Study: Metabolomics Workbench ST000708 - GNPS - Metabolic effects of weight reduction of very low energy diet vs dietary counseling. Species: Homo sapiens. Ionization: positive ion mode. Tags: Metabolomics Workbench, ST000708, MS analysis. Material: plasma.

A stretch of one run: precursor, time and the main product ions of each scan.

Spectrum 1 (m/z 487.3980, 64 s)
• 57.071 = 0.129
• 79.054 = 0.076
• 135.116 = 0.198
• 153.122 = 0.105
• 263.234 = 0.587
• 281.250 = 0.357
• 281.281 = 0.071
• 299.253 = 0.221
• 317.271 = 0.152
• 416.365 = 1.000
• 434.365 = 0.799
• 452.377 = 0.362

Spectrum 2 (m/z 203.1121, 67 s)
• 82.999 = 1.000
• 101.007 = 0.698
• 101.951 = 0.224
• 102.087 = 0.400
• 143.020 = 0.227
• 143.055 = 0.875
• 151.076 = 0.117
• 152.136 = 0.039
• 169.100 = 0.165

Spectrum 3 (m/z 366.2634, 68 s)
• 88.081 = 0.014
• 88.112 = 1.000
• 101.063 = 0.035
• 105.066 = 0.010
• 139.020 = 0.035
• 183.112 = 0.020
• 196.145 = 0.028
• 201.046 = 0.028
• 223.110 = 0.112
• 246.245 = 0.031
• 265.136 = 0.024
• 279.102 = 0.075
• 307.202 = 0.026
• 331.270 = 0.073
• 349.259 = 0.019
• 349.277 = 0.028
• 349.299 = 0.037
• 366.263 = 0.257

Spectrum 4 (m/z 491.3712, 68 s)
• 104.106 = 0.202
• 104.114 = 0.101
• 124.999 = 0.055
• 166.063 = 0.255
• 184.073 = 1.000
• 361.222 = 0.125
• 431.292 = 0.205
• 431.354 = 0.411
• 432.230 = 0.514
• 455.321 = 0.281
• 473.331 = 0.143
• 473.364 = 0.676
• 474.378 = 0.215

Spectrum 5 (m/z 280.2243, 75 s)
• 98.975 = 0.372
• 98.988 = 0.148
• 99.978 = 0.124
• 101.057 = 0.099
• 109.038 = 0.069
• 113.062 = 0.117
• 136.928 = 0.077
• 149.025 = 1.000
• 150.029 = 0.814
• 158.997 = 0.103
• 159.032 = 0.177
• 159.999 = 0.139
• 160.034 = 0.118
• 201.045 = 0.117
• 202.048 = 0.271
• 202.059 = 0.180
• 206.091 = 0.285
• 219.055 = 0.098
• 220.092 = 0.171
• 221.133 = 0.065
• 238.155 = 0.150
• 280.227 = 0.879

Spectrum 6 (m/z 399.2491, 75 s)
• 57.074 = 0.062
• 59.058 = 0.036
• 101.095 = 0.096
• 173.094 = 0.046
• 180.978 = 0.039
• 199.072 = 0.325
• 236.959 = 0.036
• 256.960 = 0.149
• 279.158 = 0.039
• 299.164 = 0.398
• 338.966 = 0.522
• 338.990 = 0.043
• 339.232 = 0.086
• 381.314 = 0.136
• 399.254 = 1.000

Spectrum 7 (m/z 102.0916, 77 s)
• 58.066 = 0.014
• 60.048 = 1.000
• 60.084 = 0.055
• 74.098 = 0.013
• 102.094 = 0.629

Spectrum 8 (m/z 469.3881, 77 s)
• 121.103 = 0.068
• 149.135 = 0.079
• 263.233 = 0.055
• 289.214 = 0.035
• 291.229 = 0.140
• 299.275 = 0.035
• 309.252 = 0.048
• 321.284 = 0.074
• 349.167 = 0.051
• 367.357 = 0.144
• 368.143 = 0.052
• 369.303 = 0.053
• 397.347 = 0.102
• 405.372 = 0.138
• 415.353 = 0.433
• 415.367 = 0.193
• 433.352 = 0.161
• 433.371 = 0.499
• 434.335 = 0.100
• 451.382 = 0.128
• 451.412 = 0.087
• 469.390 = 1.000

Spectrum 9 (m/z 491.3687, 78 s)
• 129.085 = 0.013
• 166.066 = 0.007
• 166.076 = 0.011
• 184.074 = 0.111
• 375.325 = 0.022
• 455.348 = 0.009
• 473.349 = 0.053
• 473.376 = 0.031
• 489.778 = 0.006
• 491.368 = 1.000

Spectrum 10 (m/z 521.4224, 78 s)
• 86.097 = 0.041
• 104.108 = 0.187
• 105.110 = 0.048
• 125.000 = 0.060
• 184.073 = 1.000
• 185.076 = 0.280
• 258.111 = 0.021
• 338.275 = 0.035
• 503.333 = 0.512
• 519.685 = 0.058

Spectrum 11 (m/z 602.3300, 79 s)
• 104.107 = 0.090
• 104.122 = 0.016
• 124.999 = 0.010
• 184.073 = 0.098
• 221.008 = 0.011
• 266.055 = 0.012
• 266.073 = 0.023
• 358.085 = 0.011
• 439.214 = 0.025
• 463.168 = 0.009
• 479.194 = 0.010
• 483.242 = 0.060
• 486.281 = 0.044
• 502.327 = 0.019
• 503.177 = 0.013
• 526.323 = 0.038
• 526.345 = 0.038
• 542.316 = 0.161
• 542.609 = 0.010
• 544.339 = 0.847
• 584.307 = 0.028
• 602.329 = 1.000

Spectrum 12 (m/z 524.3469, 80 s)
• 105.111 = 0.013
• 164.011 = 0.032
• 184.074 = 0.054
• 185.068 = 0.029
• 185.082 = 0.024
• 186.075 = 0.087
• 187.077 = 0.019
• 195.004 = 0.044
• 361.302 = 0.027
• 382.987 = 0.014
• 383.269 = 0.058
• 401.256 = 0.050
• 463.221 = 0.370
• 463.274 = 0.030
• 481.230 = 0.996
• 481.272 = 0.083
• 489.396 = 0.016
• 506.326 = 0.040
• 506.351 = 0.040
• 507.359 = 0.016
• 507.392 = 0.024
• 524.347 = 1.000

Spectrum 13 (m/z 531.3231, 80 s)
• 104.108 = 0.056
• 184.071 = 0.072
• 204.180 = 0.044
• 221.015 = 0.039
• 282.241 = 0.033
• 389.255 = 0.029
• 390.256 = 0.044
• 390.274 = 0.146
• 411.173 = 0.038
• 460.397 = 0.032
• 472.247 = 0.102
• 478.386 = 0.065
• 483.243 = 0.033
• 486.273 = 0.105
• 496.412 = 0.039
• 501.771 = 0.033
• 502.323 = 0.185
• 514.406 = 0.042
• 514.460 = 0.034
• 520.340 = 0.093
• 521.347 = 0.060
• 531.322 = 1.000

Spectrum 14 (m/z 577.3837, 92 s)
• 104.106 = 0.013
• 279.125 = 0.007
• 431.315 = 0.013
• 459.239 = 0.007
• 459.255 = 0.022
• 460.250 = 0.030
• 460.267 = 0.013
• 463.376 = 0.039
• 517.250 = 0.014
• 518.321 = 0.013
• 519.325 = 0.131
• 541.461 = 0.022
• 547.300 = 0.017
• 559.337 = 0.006
• 559.361 = 0.021
• 559.385 = 0.029
• 559.419 = 0.007
• 559.449 = 0.010
• 559.469 = 0.035
• 559.494 = 0.009
• 575.571 = 0.006
• 577.387 = 1.000

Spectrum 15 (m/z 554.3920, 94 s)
• 104.107 = 0.021
• 184.072 = 0.120
• 478.331 = 0.059
• 494.758 = 0.011
• 496.339 = 1.000
• 554.393 = 0.121

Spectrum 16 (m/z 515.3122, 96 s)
• 86.098 = 0.015
• 104.107 = 0.082
• 162.946 = 0.015
• 184.069 = 0.010
• 240.099 = 0.012
• 260.926 = 0.011
• 313.274 = 0.053
• 316.948 = 0.014
• 350.173 = 0.009
• 419.188 = 0.027
• 419.243 = 0.007
• 431.191 = 0.029
• 444.382 = 0.015
• 475.202 = 0.023
• 476.755 = 0.008
• 478.255 = 0.032
• 478.276 = 0.008
• 478.325 = 0.154
• 485.774 = 0.050
• 496.341 = 0.007
• 513.670 = 0.014
• 515.312 = 1.000

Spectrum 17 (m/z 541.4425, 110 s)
• 104.105 = 0.175
• 104.115 = 0.059
• 184.072 = 0.165
• 219.174 = 0.220
• 339.285 = 0.156
• 377.388 = 0.071
• 393.161 = 0.228
• 457.189 = 0.081
• 469.406 = 0.145
• 470.406 = 0.079
• 481.170 = 0.148
• 481.311 = 0.068
• 487.408 = 0.139
• 487.424 = 0.072
• 488.412 = 0.105
• 504.342 = 0.391
• 505.428 = 0.690
• 506.426 = 0.423
• 523.428 = 1.000
• 524.334 = 0.068
• 524.442 = 0.130
• 541.436 = 0.125

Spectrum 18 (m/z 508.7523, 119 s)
• 60.081 = 0.262
• 104.105 = 0.575
• 184.070 = 0.969
• 472.430 = 0.735
• 478.817 = 0.247
• 490.413 = 0.250
• 491.406 = 1.000
• 491.489 = 0.250

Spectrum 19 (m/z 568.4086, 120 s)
• 104.108 = 0.024
• 184.073 = 0.108
• 492.343 = 0.073
• 510.354 = 1.000
• 568.410 = 0.127

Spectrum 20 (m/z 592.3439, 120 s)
• 86.097 = 0.011
• 104.108 = 0.070
• 221.002 = 0.013
• 266.062 = 0.027
• 279.232 = 0.021
• 461.361 = 0.039
• 473.259 = 0.086
• 473.280 = 0.045
• 475.257 = 0.030
• 476.293 = 0.096
• 492.338 = 0.057
• 492.358 = 0.026
• 494.317 = 0.019
• 532.334 = 0.381
• 533.260 = 0.016
• 534.342 = 0.020
• 557.442 = 0.035
• 557.461 = 0.118
• 575.286 = 0.034
• 575.452 = 0.042
• 575.475 = 0.075
• 592.345 = 1.000

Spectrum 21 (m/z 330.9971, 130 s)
• 80.977 = 0.106
• 91.054 = 0.320
• 92.056 = 0.088
• 98.985 = 1.000
• 149.021 = 0.321
• 149.034 = 0.123
• 150.026 = 0.340
• 174.993 = 0.336
• 176.987 = 0.192
• 177.007 = 0.035
• 178.994 = 0.018
• 205.076 = 0.075
• 206.085 = 0.057
• 225.059 = 0.020
• 252.990 = 0.104
• 253.001 = 0.129
• 254.996 = 0.297
• 268.268 = 1.000
• 295.205 = 0.113
• 314.147 = 0.446
• 314.269 = 0.411
• 331.002 = 0.852

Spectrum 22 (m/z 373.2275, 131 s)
• 105.008 = 0.025
• 110.099 = 0.026
• 133.098 = 0.014
• 149.135 = 0.023
• 167.097 = 0.016
• 207.203 = 0.027
• 246.231 = 0.029
• 284.267 = 0.108
• 295.193 = 1.000
• 315.157 = 0.051
• 333.217 = 0.023
• 338.271 = 0.046
• 338.293 = 0.034
• 338.319 = 0.034
• 355.205 = 0.078
• 355.230 = 0.023
• 355.252 = 0.070
• 356.112 = 0.186
• 356.141 = 0.012
• 356.341 = 0.035
• 357.055 = 0.047
• 373.232 = 0.036

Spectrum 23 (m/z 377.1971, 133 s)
• 98.975 = 0.038
• 256.963 = 0.395
• 294.168 = 0.028
• 295.196 = 0.857
• 299.190 = 0.028
• 313.209 = 0.019
• 317.183 = 0.029
• 317.197 = 0.029
• 336.223 = 0.050
• 336.245 = 0.080
• 342.326 = 0.010
• 377.196 = 1.000

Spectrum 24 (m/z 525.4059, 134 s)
• 86.096 = 0.022
• 104.107 = 0.032
• 124.999 = 0.048
• 184.073 = 1.000
• 185.075 = 0.277
• 342.310 = 0.018
• 448.288 = 0.011
• 465.316 = 0.016
• 507.360 = 0.129

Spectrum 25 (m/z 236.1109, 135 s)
• 74.929 = 0.048
• 92.064 = 0.032
• 101.060 = 0.034
• 113.056 = 0.046
• 117.056 = 0.048
• 135.066 = 0.065
• 152.082 = 0.041
• 158.007 = 0.035
• 159.064 = 1.000
• 180.112 = 0.052
• 194.090 = 0.062
• 219.086 = 0.050
• 219.114 = 0.116
• 219.125 = 0.074
• 219.156 = 0.116
• 236.110 = 0.653

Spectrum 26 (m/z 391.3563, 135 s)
• 57.072 = 0.015
• 71.087 = 0.029
• 81.071 = 0.011
• 95.088 = 0.015
• 113.131 = 0.029
• 121.030 = 0.022
• 123.115 = 0.010
• 149.022 = 1.000
• 167.034 = 0.095
• 195.138 = 0.011
• 261.145 = 0.027
• 261.165 = 0.015
• 279.156 = 0.069
• 356.275 = 0.012
• 391.358 = 0.236

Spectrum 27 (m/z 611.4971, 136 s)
• 135.114 = 0.061
• 169.110 = 0.068
• 261.216 = 0.063
• 277.219 = 0.087
• 279.233 = 0.087
• 279.259 = 0.087
• 295.193 = 0.942
• 296.233 = 0.045
• 298.240 = 0.045
• 355.060 = 0.098
• 404.356 = 0.052
• 404.373 = 0.052
• 491.123 = 0.087
• 524.346 = 0.060
• 524.371 = 0.383
• 540.442 = 0.091
• 551.189 = 0.183
• 551.434 = 1.000
• 551.468 = 0.092
• 558.459 = 0.211
• 576.474 = 0.877
• 594.482 = 0.655

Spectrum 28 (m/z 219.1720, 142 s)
• 54.989 = 0.096
• 54.997 = 0.018
• 71.952 = 0.037
• 98.976 = 1.000
• 103.053 = 0.025
• 107.089 = 0.048
• 115.051 = 0.033
• 117.079 = 0.027
• 130.079 = 0.014
• 133.103 = 0.065
• 158.950 = 0.024
• 158.997 = 0.173
• 159.010 = 0.030
• 159.033 = 0.286
• 159.157 = 0.016
• 161.133 = 0.032
• 173.096 = 0.025
• 187.113 = 0.043
• 201.096 = 0.018
• 202.121 = 0.071
• 203.143 = 0.263
• 219.173 = 0.685

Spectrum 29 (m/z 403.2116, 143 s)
• 125.093 = 0.006
• 321.206 = 0.134
• 321.225 = 0.134
• 343.193 = 0.051
• 343.211 = 0.020
• 403.215 = 1.000

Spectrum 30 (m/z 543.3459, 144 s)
• 86.096 = 0.007
• 104.108 = 0.069
• 162.947 = 0.015
• 184.072 = 0.007
• 236.981 = 0.008
• 240.096 = 0.016
• 316.942 = 0.007
• 323.224 = 0.009
• 341.305 = 0.031
• 447.214 = 0.009
• 459.215 = 0.041
• 483.195 = 0.006
• 503.253 = 0.015
• 504.798 = 0.009
• 506.297 = 0.030
• 506.358 = 0.125
• 506.411 = 0.007
• 507.352 = 0.006
• 513.809 = 0.052
• 524.373 = 0.010
• 541.631 = 0.007
• 543.343 = 1.000
